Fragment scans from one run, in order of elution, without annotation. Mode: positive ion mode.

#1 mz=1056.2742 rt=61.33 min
Mass	Intensity
447.1059	41
446.1767	33
445.0477	49
431.0936	37
429.0754	50
373.0943	35
372.1512	39
371.1226	80
357.0435	54
356.0429	57
355.0298	100
341.0533	51
281.1004	45
266.9554	34

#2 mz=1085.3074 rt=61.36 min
Mass	Intensity
1068.6085	100
1037.4137	54
903.6552	33
879.0629	32
651.5274	33
503.1567	33
445.9680	50
445.0992	37
372.8012	50
371.1637	46
355.1722	61
340.9569	39
327.3434	34
324.9575	31

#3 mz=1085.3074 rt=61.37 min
Mass	Intensity
1067.9600	28
1067.0887	100
1049.8840	25
1025.7756	28
507.2047	25
458.1823	26
446.1304	36
445.0848	40
430.2088	36
429.0768	46
371.1681	31
356.1855	36
355.0085	55
340.9797	43

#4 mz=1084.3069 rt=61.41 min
Mass	Intensity
1066.0582	49
1023.9943	52
876.6672	34
743.6433	51
603.6274	42
507.3829	64
505.4072	60
445.1530	98
428.9700	45
371.1119	87
355.0898	100
341.0511	59
325.0649	43
281.1221	34

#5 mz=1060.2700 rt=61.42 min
Mass	Intensity
1041.8741	44
447.1309	58
431.2751	72
430.0990	44
374.1788	44
373.1512	78
372.2928	55
371.1013	100
357.0007	81
356.1435	60
355.0965	42
342.9686	36
342.0620	43
267.0189	46

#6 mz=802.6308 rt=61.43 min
Mass	Intensity
784.7555	6
783.8252	5
759.5973	47
758.9208	3
743.5972	3
742.6525	3
679.7062	4
661.6587	44
660.7289	8
659.6600	3
442.3411	3
186.0342	2
185.0192	7
184.0251	100

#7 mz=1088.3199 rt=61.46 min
Mass	Intensity
1053.4149	30
1052.5525	19
1039.3281	100
1038.6959	63
1023.4031	14
505.2026	15
503.0940	18
431.2169	28
430.1322	28
429.1689	30
357.0766	31
356.0618	13
355.1942	34
281.1891	22

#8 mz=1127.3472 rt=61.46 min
Mass	Intensity
1110.3741	65
1095.4519	16
819.8259	18
773.1770	25
765.6205	21
711.8425	20
699.0137	19
684.2569	16
623.2119	21
582.3853	26
503.1621	18
498.3561	100
429.1293	41
355.1480	37

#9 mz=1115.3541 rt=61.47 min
Mass	Intensity
1053.2887	32
1039.1959	80
505.1271	27
504.1156	27
503.2335	41
447.2315	15
431.1718	21
430.0306	15
429.1910	48
357.0988	32
356.1394	41
355.0752	100
281.0953	39
267.0316	15

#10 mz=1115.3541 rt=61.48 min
Mass	Intensity
1052.4130	26
1038.2701	63
1037.1152	15
520.2501	15
504.1889	37
503.1371	41
445.1503	15
430.0645	41
429.0694	61
356.0989	53
355.1311	100
341.0754	32
282.1241	22
281.1463	39

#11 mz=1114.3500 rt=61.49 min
Mass	Intensity
1051.2448	22
1037.2462	34
1012.6854	4
577.0724	9
503.1020	53
445.0576	17
429.0609	59
415.0641	8
371.0637	15
355.0113	100
340.9935	17
324.9569	5
281.0249	31
266.9691	10

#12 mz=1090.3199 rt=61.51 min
Mass	Intensity
1055.4309	22
1041.1191	100
1039.8953	7
506.1050	7
505.1868	7
432.1735	7
431.1342	9
430.1197	10
429.1376	7
358.1379	8
357.1142	19
356.0107	12
355.0554	19
281.0394	8

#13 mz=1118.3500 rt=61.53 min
Mass	Intensity
1055.1530	74
1041.3739	100
956.8364	32
632.7197	80
614.6407	70
505.1270	63
431.1235	59
430.0723	36
429.1518	55
358.1438	40
357.0396	99
356.0547	76
355.1011	79
283.0659	33

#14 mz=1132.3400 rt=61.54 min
Mass	Intensity
1115.2069	100
1113.9163	79
1097.0096	71
1072.6591	17
859.4186	22
831.8640	22
764.5342	21
754.2865	21
727.2006	19
630.8159	36
628.7623	16
376.2234	22
355.1201	31
343.1492	15

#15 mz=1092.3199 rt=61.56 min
Mass	Intensity
1092.3334	100
1057.2413	4
1043.3235	9
1042.3605	1
507.1209	2
505.1678	1
431.1084	2
429.1162	1
359.9355	1
358.1419	2
357.1057	2
356.0389	1
355.0068	1
281.0900	2

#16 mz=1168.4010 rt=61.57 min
Mass	Intensity
1151.0728	100
1149.9563	71
1139.4974	41
1108.4338	56
1095.0098	34
1085.7560	37
1043.8710	24
1023.9480	23
1020.0492	26
1013.0093	37
956.4559	36
869.8619	28
565.3354	24
430.3107	24

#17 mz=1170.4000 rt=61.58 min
Mass	Intensity
1151.9846	51
1111.8749	19
1110.2200	18
925.2759	27
907.9452	25
861.0299	100
845.0764	19
835.8318	30
709.4548	18
564.4425	20
561.3687	20
553.4044	26
550.9233	29
525.2097	19

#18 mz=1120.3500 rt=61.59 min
Mass	Intensity
1057.4266	43
1026.0813	35
957.9622	63
633.8285	95
632.8431	56
615.7256	100
507.1775	52
359.1047	35
357.1161	64
355.1587	39
283.0909	39
281.0509	34
265.2406	43
264.2594	47

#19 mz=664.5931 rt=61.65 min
Mass	Intensity
648.5918	1
647.5892	100
646.8594	9
629.5912	41
608.4286	46
607.4617	6
552.3542	6
551.3873	2
363.2647	20
341.2723	27
311.3454	2
309.2373	2
289.2118	7
271.1891	2

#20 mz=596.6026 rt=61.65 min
Mass	Intensity
578.5867	100
560.5759	7
312.3262	21
302.3055	8
284.2950	40
268.2997	1
266.2844	21
254.2842	1
123.1168	1
109.1013	2
97.1013	1
95.0857	3

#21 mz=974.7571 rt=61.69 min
Mass	Intensity
957.8763	8
956.8286	100
939.2247	4
930.8833	5
929.8602	5
914.8113	9
912.1515	13
893.8550	5
872.5924	5
812.8424	6
812.1610	5
791.9424	5
650.8494	4
632.7330	18

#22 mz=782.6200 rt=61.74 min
Mass	Intensity
641.5884	6
599.5001	7
419.3524	7
393.3333	4
392.2939	9
391.3213	43
390.3098	4
363.2898	5
294.3161	3
266.2751	3
265.2725	11
264.2691	11
184.0735	100
146.9821	8

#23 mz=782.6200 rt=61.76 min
Mass	Intensity
764.6570	27
723.5485	39
641.6380	100
619.6948	12
602.6570	17
601.6774	39
420.3309	18
393.2867	15
392.3116	100
391.3414	37
390.3393	13
364.2711	13
264.2436	17
184.0228	18

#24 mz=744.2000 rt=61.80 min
Mass	Intensity
603.5347	18
429.0894	28
415.0372	55
367.3211	16
359.0290	56
355.0703	43
341.0184	39
299.0622	87
281.0515	69
239.0951	14
225.0431	19
221.0845	33
184.0734	100
149.0450	41

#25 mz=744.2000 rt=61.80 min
Mass	Intensity
726.8396	8
684.5388	5
603.5756	27
503.1023	100
429.0436	55
414.9966	10
406.3139	8
392.2828	6
378.2563	12
355.0560	17
340.9808	18
280.9968	98
221.0922	4
184.0065	10

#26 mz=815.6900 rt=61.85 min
Mass	Intensity
797.7258	19
796.6820	7
185.9972	7
185.0232	23
184.0450	100

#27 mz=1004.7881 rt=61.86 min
Mass	Intensity
986.9066	100
985.9080	13
972.8434	18
946.7404	14
942.8336	18
941.9191	41
906.6812	21
770.6855	14
723.6392	52
695.6291	18
632.6277	16
599.7456	19
583.4913	22
402.3970	31

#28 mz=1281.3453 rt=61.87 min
Mass	Intensity
1264.6508	57
1247.5073	52
1246.6931	35
728.3652	35
637.1827	39
565.1676	41
564.1474	35
563.0876	77
491.2095	59
489.1140	36
445.2760	50
429.3013	40
386.0186	42
355.1562	100

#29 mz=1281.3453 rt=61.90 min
Mass	Intensity
1245.4596	33
1221.8040	29
712.1666	31
711.1193	23
638.1049	49
564.1509	67
563.1199	62
475.0593	32
446.0989	43
445.2485	25
429.1938	100
356.1703	56
355.1041	37
341.1266	37

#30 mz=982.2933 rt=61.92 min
Mass	Intensity
965.0068	22
964.0592	21
836.7931	21
835.7968	27
519.2312	16
503.1351	24
445.0688	81
429.1011	72
371.0752	100
355.1421	97
340.9269	64
325.0042	14
281.0092	43
266.9688	26

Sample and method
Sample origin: Mus musculus
Instrument: LTQ Orbitrap Velos
Time: 7 days
Method: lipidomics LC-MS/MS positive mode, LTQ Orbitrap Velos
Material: lung
Title: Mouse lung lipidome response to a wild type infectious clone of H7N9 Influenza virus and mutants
